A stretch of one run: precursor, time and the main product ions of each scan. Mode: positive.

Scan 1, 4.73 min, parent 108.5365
105.028 100%
87.005 97%
91.908 97%

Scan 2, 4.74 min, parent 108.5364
98.512 100%
96.009 6%
77.999 5%
98.785 4%
100.885 3%
98.651 3%
97.514 3%

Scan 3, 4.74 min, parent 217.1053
217.105 100%
84.957 16%
195.047 15%
134.931 13%
215.037 11%
193.003 10%
196.911 10%
88.954 9%
128.982 9%
195.016 8%
98.986 8%

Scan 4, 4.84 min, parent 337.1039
337.107 100%
266.960 11%
180.043 10%
335.215 9%
301.221 8%
331.222 8%
161.139 8%
203.058 7%
261.115 7%
254.954 6%
296.964 6%
306.966 6%
218.954 6%
254.193 6%
319.275 6%
292.877 6%
151.987 5%
271.210 5%
259.875 4%

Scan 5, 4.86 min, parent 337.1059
337.103 100%
251.087 14%
335.291 10%
157.991 9%
275.987 9%
170.965 9%
333.089 9%
318.157 8%
285.065 8%
308.973 8%
305.933 8%
318.304 8%
335.226 7%
307.137 7%
174.024 6%
248.006 6%
311.985 6%
281.911 5%
312.943 5%
274.920 5%
297.095 5%
226.917 4%
208.862 4%

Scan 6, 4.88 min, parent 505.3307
505.333 100%
502.457 13%
328.048 6%
147.106 6%
205.192 6%
451.088 6%
192.021 5%
234.990 5%
484.049 5%
338.096 5%
459.153 5%
206.957 5%
263.999 5%
268.227 5%
428.950 5%
465.013 5%
258.901 4%
417.991 4%
340.923 4%
346.997 4%
378.978 4%
165.993 4%
394.928 4%
408.105 4%
345.028 4%
113.911 4%
348.982 4%
237.047 3%

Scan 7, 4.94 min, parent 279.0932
279.096 100%
201.044 25%
219.057 13%
256.948 13%
149.015 12%
251.037 12%
193.990 9%
169.953 9%
218.945 9%
250.720 8%
275.030 8%
192.008 8%
95.085 7%
161.009 7%
219.031 7%
245.154 7%
267.988 7%
239.078 7%
213.920 6%
187.148 6%
230.961 4%
240.879 4%

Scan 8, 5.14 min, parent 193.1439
83.073 100%
138.131 29%
165.071 24%
82.067 13%
164.986 12%
84.082 11%
156.003 11%
129.066 9%
158.988 9%
83.051 8%
128.056 8%
134.878 8%
165.004 8%
93.069 8%
130.006 8%
181.002 7%
152.939 7%
161.001 6%
182.168 6%
85.084 6%
141.024 5%

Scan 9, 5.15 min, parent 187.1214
187.119 100%
163.936 22%
117.934 15%
137.019 15%
110.977 14%
184.000 12%
145.084 11%
165.009 11%
181.123 11%
100.992 10%
114.058 10%
173.056 10%
163.121 9%
182.949 9%
181.016 8%
116.998 7%
132.977 6%
147.030 6%
165.070 5%

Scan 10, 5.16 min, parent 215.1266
105.054 100%
198.014 11%
100.989 11%
134.995 10%
126.994 10%
156.032 10%
201.018 10%
193.004 8%
133.969 8%
106.060 7%

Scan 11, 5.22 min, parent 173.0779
150.015 100%
173.079 62%
118.054 16%
146.015 16%
149.942 14%
167.952 12%
155.973 11%
145.000 11%
165.008 11%
84.962 9%
131.978 9%
104.910 9%
170.984 8%
131.933 7%

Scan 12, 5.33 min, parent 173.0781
150.015 100%
173.079 36%
149.941 19%
165.005 16%
122.012 15%
167.945 13%
144.004 12%
130.064 9%
155.971 9%
109.976 8%
136.916 8%
171.004 6%
131.998 5%
164.953 4%

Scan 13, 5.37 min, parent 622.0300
622.029 100%
540.004 10%
475.997 8%
287.951 7%
505.982 5%
289.942 4%
288.911 4%
376.418 4%
170.198 4%
527.494 4%
217.128 3%
503.548 3%
526.500 3%
585.253 3%
590.334 3%
164.007 3%
242.939 3%
229.926 3%
363.910 3%
478.000 3%
125.995 3%
352.944 3%
393.956 3%
561.502 3%
506.903 3%
581.013 3%
245.941 2%
371.962 2%

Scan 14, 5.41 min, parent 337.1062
337.108 100%
313.926 17%
309.150 11%
227.135 11%
242.993 10%
291.838 10%
158.924 10%
231.061 10%
311.993 9%
121.065 8%
174.045 8%
205.109 8%
217.028 8%
253.946 8%
140.039 7%
260.000 7%
335.220 7%
294.894 6%
308.982 6%
249.896 6%
331.205 6%
294.990 5%
202.846 4%
295.083 4%
322.014 4%

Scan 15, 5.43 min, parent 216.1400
216.141 100%
196.055 13%
134.028 10%
149.017 10%
192.010 10%
193.019 10%
132.079 9%
145.087 9%
165.008 9%
128.989 8%
130.009 8%
144.081 8%
210.998 8%
212.995 7%
158.972 7%
174.958 7%
186.110 7%
172.077 6%
189.080 6%
211.988 6%
174.061 6%
201.114 6%
146.898 5%
175.094 5%
191.934 5%

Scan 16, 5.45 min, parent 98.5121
96.008 100%
88.010 88%
88.027 53%
95.032 53%
95.007 40%

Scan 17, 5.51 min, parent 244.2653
244.264 100%
167.991 13%
135.049 12%
156.980 11%
222.966 10%
210.939 9%
210.150 8%
216.928 7%
116.990 7%
222.088 5%

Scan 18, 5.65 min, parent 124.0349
124.038 100%
90.948 46%

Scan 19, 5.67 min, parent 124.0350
124.038 100%
96.042 38%

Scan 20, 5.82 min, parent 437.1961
437.194 100%
238.976 5%
374.052 5%
373.106 5%
153.032 4%
287.012 4%
334.121 4%
420.188 4%
393.005 4%
317.260 4%
349.224 3%
131.002 3%
221.003 3%
324.960 3%
344.876 3%
378.031 3%
99.983 3%
144.997 3%
329.150 3%
339.990 3%
316.894 3%
374.005 3%
163.092 3%
263.051 3%
276.881 3%
302.884 3%
362.951 3%
384.981 3%

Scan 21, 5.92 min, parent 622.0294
622.029 100%
455.997 7%
245.940 6%
540.011 6%
265.944 5%
247.930 4%
477.988 4%
206.966 4%
332.927 4%
410.774 4%
263.953 4%
490.174 4%
277.041 3%
429.470 3%
558.028 3%
577.023 3%
241.027 3%
287.966 3%
337.107 3%
426.860 3%
548.533 3%
233.965 3%
424.444 3%
542.950 3%
332.027 3%
137.137 3%
356.070 3%
457.972 3%

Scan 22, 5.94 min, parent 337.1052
337.109 100%
284.979 19%
143.035 14%
271.150 14%
250.052 13%
83.087 13%
231.967 12%
185.946 11%
278.227 11%
188.890 10%
251.858 10%
309.914 10%
263.094 10%
323.890 10%
191.024 9%
299.135 9%
319.887 9%
251.096 8%
273.039 8%
179.993 8%
197.036 7%
335.218 7%
161.896 6%
306.967 6%
313.208 6%
314.796 6%
331.201 5%

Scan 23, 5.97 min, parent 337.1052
337.104 100%
335.191 15%
316.117 11%
156.980 11%
195.019 11%
228.875 10%
97.065 10%
264.934 10%
233.924 10%
299.123 9%
200.940 9%
221.046 9%
278.022 9%
226.925 8%
313.956 8%
307.140 8%
280.940 8%
149.012 7%
315.069 6%
321.400 6%
285.145 6%
292.936 6%
320.753 6%
335.225 6%
167.006 5%
201.004 5%
312.907 4%
313.107 4%

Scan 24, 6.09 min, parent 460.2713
119.085 100%
415.211 65%
460.272 38%
135.082 35%
281.142 17%
129.053 12%
120.088 8%
416.226 5%
147.067 5%
136.082 5%
111.049 4%
397.206 4%
215.070 4%
439.146 4%
185.008 4%
282.992 4%
397.773 4%
338.054 3%
243.056 3%
417.131 3%
133.070 3%
203.115 3%
367.145 3%
83.047 3%
382.046 3%
434.197 3%
107.085 3%
149.098 3%

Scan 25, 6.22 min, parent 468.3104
184.074 100%
468.313 54%
185.074 9%
352.151 4%
258.113 4%
125.002 4%
341.341 4%
391.467 4%
185.053 3%
391.238 3%
172.978 3%
301.145 3%
315.082 3%
339.892 3%
444.994 3%
412.936 3%
103.880 3%
211.206 3%
409.016 3%
400.994 3%
161.090 2%
166.057 2%
259.080 2%
414.923 2%
239.090 2%
247.224 2%
289.910 2%
318.967 2%

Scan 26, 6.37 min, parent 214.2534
214.256 100%
143.993 21%
84.960 20%
102.970 16%
174.995 15%
192.094 14%
144.980 9%
149.938 9%
151.934 9%
162.012 8%
133.035 8%

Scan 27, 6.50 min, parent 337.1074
337.106 100%
290.020 12%
165.052 11%
291.906 11%
309.110 11%
332.846 10%
335.215 10%
186.982 9%
310.093 9%
111.118 8%
203.993 8%
228.117 8%
303.895 8%
278.887 7%
335.163 7%
313.207 7%
283.757 7%
293.992 6%
320.265 5%
330.917 5%
331.215 5%
312.868 5%
331.095 5%
179.109 4%

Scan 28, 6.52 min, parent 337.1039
337.104 100%
160.001 15%
236.995 14%
241.028 13%
268.964 12%
205.037 11%
165.093 11%
194.899 10%
270.969 8%
186.987 8%
249.131 8%
310.922 8%
332.218 8%
306.979 7%
330.929 6%
242.971 5%
272.907 5%
276.998 5%
312.935 5%
335.228 5%
313.200 4%

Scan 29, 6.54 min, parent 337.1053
337.105 100%
286.183 16%
335.216 15%
80.946 14%
227.981 12%
260.966 12%
312.150 12%
135.008 11%
291.235 10%
190.932 10%
317.181 10%
246.892 9%
135.121 8%
156.986 8%
175.028 8%
254.069 8%
293.074 8%
316.165 8%
335.175 8%
258.924 8%
287.866 8%
313.066 8%
224.967 7%
254.956 7%
323.962 7%
163.031 7%
215.067 7%
335.315 7%

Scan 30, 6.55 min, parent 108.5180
98.511 100%
87.002 11%
98.400 10%
98.007 7%

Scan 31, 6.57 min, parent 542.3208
542.323 100%
184.073 81%
507.992 19%
104.108 15%
498.495 15%
510.010 14%
395.486 14%
509.992 14%
507.493 13%
292.063 13%
124.999 12%
493.535 10%
404.472 10%
429.697 10%
517.746 10%
519.021 10%
284.966 9%
321.934 9%
519.132 9%
186.076 9%
201.971 9%
267.069 9%
520.113 9%
447.186 8%
497.757 8%
244.978 8%
309.931 8%
510.224 8%

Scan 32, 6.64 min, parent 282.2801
282.277 100%
135.083 16%
181.867 11%
235.003 11%
243.136 11%
125.137 10%
254.251 9%
277.976 9%
99.043 9%
95.086 8%
86.057 8%
97.065 8%
265.971 8%
155.140 7%
252.247 7%
187.057 6%
254.181 6%
263.045 6%
252.273 6%
130.887 6%
183.183 5%
133.056 5%

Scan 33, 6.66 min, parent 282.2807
282.282 100%
133.063 15%
167.038 15%
245.974 13%
264.272 12%
246.000 10%
215.007 10%
235.812 9%
266.055 9%
254.935 8%
258.124 8%
252.045 7%
148.895 7%
234.916 7%
254.095 5%

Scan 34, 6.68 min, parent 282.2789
282.281 100%
137.133 17%
234.961 9%
246.910 8%
136.934 7%
172.956 6%
223.002 6%
242.001 6%
248.990 6%
217.190 5%
221.988 5%
265.125 5%
236.984 5%
207.136 4%
264.270 4%
252.270 4%

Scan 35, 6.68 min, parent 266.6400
104.105 100%
161.041 49%
240.093 47%
156.064 40%
198.973 40%
94.031 39%
195.021 38%
204.957 35%
178.055 33%
81.034 32%
167.036 31%
86.095 30%
175.974 30%
213.033 29%
150.020 28%
227.075 28%
90.977 27%
195.970 27%
96.079 26%
122.982 25%
180.961 25%
230.026 25%
255.086 25%
186.994 24%
152.888 23%
229.960 23%
265.086 23%
154.942 22%

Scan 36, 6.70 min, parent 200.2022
200.202 100%
176.975 12%
163.146 10%
136.118 10%
193.042 10%
149.010 9%
119.961 8%
161.128 7%
155.006 6%
173.065 5%
114.967 5%

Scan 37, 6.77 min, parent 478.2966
337.273 100%
338.279 27%
478.297 22%
264.872 6%
95.085 5%
420.086 5%
338.229 5%
452.006 5%
85.103 5%
263.232 5%
361.067 5%
338.212 4%
83.085 4%
397.076 4%
223.190 4%
280.083 4%
451.894 4%
185.987 4%
123.121 4%
359.087 4%
437.081 4%
321.086 4%
444.975 4%
198.041 3%
217.977 3%
236.960 3%
270.281 3%
353.167 3%

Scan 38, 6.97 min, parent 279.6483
184.074 100%
198.965 44%
228.997 33%
136.933 31%
104.109 27%
128.992 19%
246.991 19%
224.944 18%
241.112 18%
159.853 18%
244.988 16%
233.071 15%
185.076 15%
196.957 15%
278.122 15%
180.957 13%
192.986 13%
93.071 13%
112.991 13%
133.098 13%
95.049 12%
104.079 12%
167.037 12%
226.020 12%

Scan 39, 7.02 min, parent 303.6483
184.076 100%
130.999 88%
102.057 67%
240.106 67%
185.076 54%
193.992 46%
253.049 46%
104.103 42%
136.936 42%
172.953 39%
247.124 38%
271.978 35%
107.065 33%
240.033 33%
182.996 32%
257.047 32%
262.915 32%
209.066 30%
279.893 30%
228.985 29%
299.860 29%
107.083 26%
281.108 26%
112.990 25%
201.940 23%
238.756 22%

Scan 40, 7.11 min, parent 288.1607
277.157 100%
240.099 68%
184.073 43%
268.149 32%
131.003 27%
136.931 20%
176.054 18%
181.027 17%
277.844 17%
142.059 15%
247.001 14%
264.996 14%
286.161 13%
180.958 13%
162.952 12%
227.200 12%
104.109 11%
241.099 11%
247.118 11%
286.085 11%
166.059 11%
172.954 11%
268.117 11%
166.992 9%
246.131 9%
286.185 9%
224.999 9%

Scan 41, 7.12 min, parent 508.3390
508.344 100%
184.074 81%
86.099 14%
271.028 13%
184.040 11%
340.872 11%
379.941 11%
185.079 10%
389.860 10%
403.184 10%
120.065 9%
304.996 9%
505.341 9%
268.889 9%
364.299 9%
464.650 9%
293.024 9%
491.202 8%
235.954 8%
210.970 8%
287.092 8%
333.936 8%
404.053 8%
459.912 8%
460.829 8%
498.202 8%
269.002 8%
332.923 8%

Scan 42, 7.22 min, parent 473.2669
433.232 100%
449.195 36%
434.230 26%
313.277 23%
451.756 22%
467.203 19%
415.233 19%
473.262 17%
451.449 13%
91.056 12%
429.153 10%
275.101 9%
401.035 9%
263.232 8%
128.991 8%
184.983 8%
154.938 7%
386.982 7%
254.953 7%
338.686 7%
452.249 7%
211.026 6%
346.955 6%
415.357 6%
460.852 6%
246.986 6%
384.980 6%
411.176 6%

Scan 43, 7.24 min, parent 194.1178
194.119 100%
135.039 11%
85.104 9%
189.052 7%
189.979 6%
177.005 5%
191.221 4%

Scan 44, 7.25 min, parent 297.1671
184.071 100%
277.155 96%
256.007 56%
239.232 52%
115.125 36%
214.939 29%
243.890 26%
86.095 26%
174.032 26%
232.949 26%
284.041 25%
183.896 23%
260.024 23%
252.010 22%
277.284 22%
97.104 21%
240.037 20%
285.141 20%
195.934 20%
273.956 20%
286.152 19%
286.358 19%
149.010 18%
162.097 18%
258.015 18%
180.957 17%
204.112 17%
240.953 17%

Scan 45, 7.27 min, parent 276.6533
104.108 100%
216.945 54%
216.984 50%
162.951 45%
242.175 45%
131.000 41%
109.104 37%
174.975 36%
255.001 36%
180.972 33%
181.028 32%
172.951 31%
195.139 28%
154.944 27%
222.117 27%
189.927 24%
223.231 24%
272.971 24%
255.997 23%
136.928 22%
184.070 21%
198.973 21%
274.013 21%
236.844 19%
149.006 15%
228.977 15%

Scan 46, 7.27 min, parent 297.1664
277.156 100%
286.156 62%
184.071 43%
86.095 36%
256.007 35%
294.143 31%
201.001 23%
196.930 23%
155.093 20%
287.689 20%
163.946 19%
269.304 19%
81.071 18%
214.933 18%
238.051 18%
272.076 18%
141.124 17%
151.004 17%
255.979 17%
285.145 17%
139.081 17%
223.994 17%
274.008 16%
166.941 16%
216.976 15%
116.989 15%
176.034 15%
199.933 15%

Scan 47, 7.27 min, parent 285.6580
277.156 100%
184.072 95%
210.969 56%
172.951 31%
148.113 28%
159.047 26%
258.043 26%
274.032 26%
268.150 25%
266.764 24%
139.036 24%
228.975 22%
276.862 21%
125.005 20%
148.089 20%
199.972 20%
126.850 19%
236.987 18%
240.106 18%
198.970 18%
104.102 17%
118.916 17%
95.083 16%
162.946 16%
270.042 16%
130.027 15%
130.997 15%
139.077 15%

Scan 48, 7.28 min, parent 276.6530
184.071 100%
154.941 29%
210.967 23%
95.085 19%
239.242 17%
216.972 16%
267.801 16%
199.941 15%
244.030 15%
140.071 14%
221.235 14%
152.917 14%
267.825 14%
272.985 14%
275.124 14%
232.950 13%
103.005 12%
158.043 12%
180.957 12%
217.984 12%
167.048 11%
256.008 11%
113.134 10%
221.118 10%

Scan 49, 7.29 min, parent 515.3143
515.315 100%
459.248 52%
104.107 45%
313.274 15%
460.254 10%
184.074 7%
146.981 7%
86.097 6%
198.969 6%
162.948 4%
478.331 4%
478.258 4%
479.333 3%
105.108 3%
437.202 3%
180.957 3%
339.289 3%
449.199 3%
467.214 2%
136.928 2%
240.103 2%
216.976 2%
314.279 2%
359.179 2%
203.050 2%
313.206 2%
415.220 2%
475.218 2%

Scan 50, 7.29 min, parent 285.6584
184.075 100%
277.157 85%
228.978 50%
131.000 47%
154.940 46%
148.111 37%
136.931 36%
240.105 32%
266.722 30%
104.104 29%
148.037 28%
273.019 28%
162.949 27%
169.045 27%
167.047 26%
93.072 25%
149.015 25%
240.134 25%
184.033 23%
224.094 23%
137.118 22%
182.953 21%
198.958 21%
199.971 21%
118.919 19%
254.994 19%
112.993 18%
158.039 18%

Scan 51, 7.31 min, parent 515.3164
515.316 100%
459.249 68%
104.107 47%
313.277 11%
146.981 11%
86.095 9%
460.250 9%
478.333 7%
184.076 6%
479.334 6%
198.967 4%
314.277 4%
180.961 4%
201.009 4%
467.201 4%
493.242 4%
345.156 3%
449.190 3%
136.931 3%
456.224 3%
212.051 3%
331.210 3%
304.954 2%
449.080 2%
454.797 2%
478.261 2%
228.975 2%
314.152 2%

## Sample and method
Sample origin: Mus musculus
Instrument: maXis
Material: fetal intestine
Title: CalTech murine model autism study
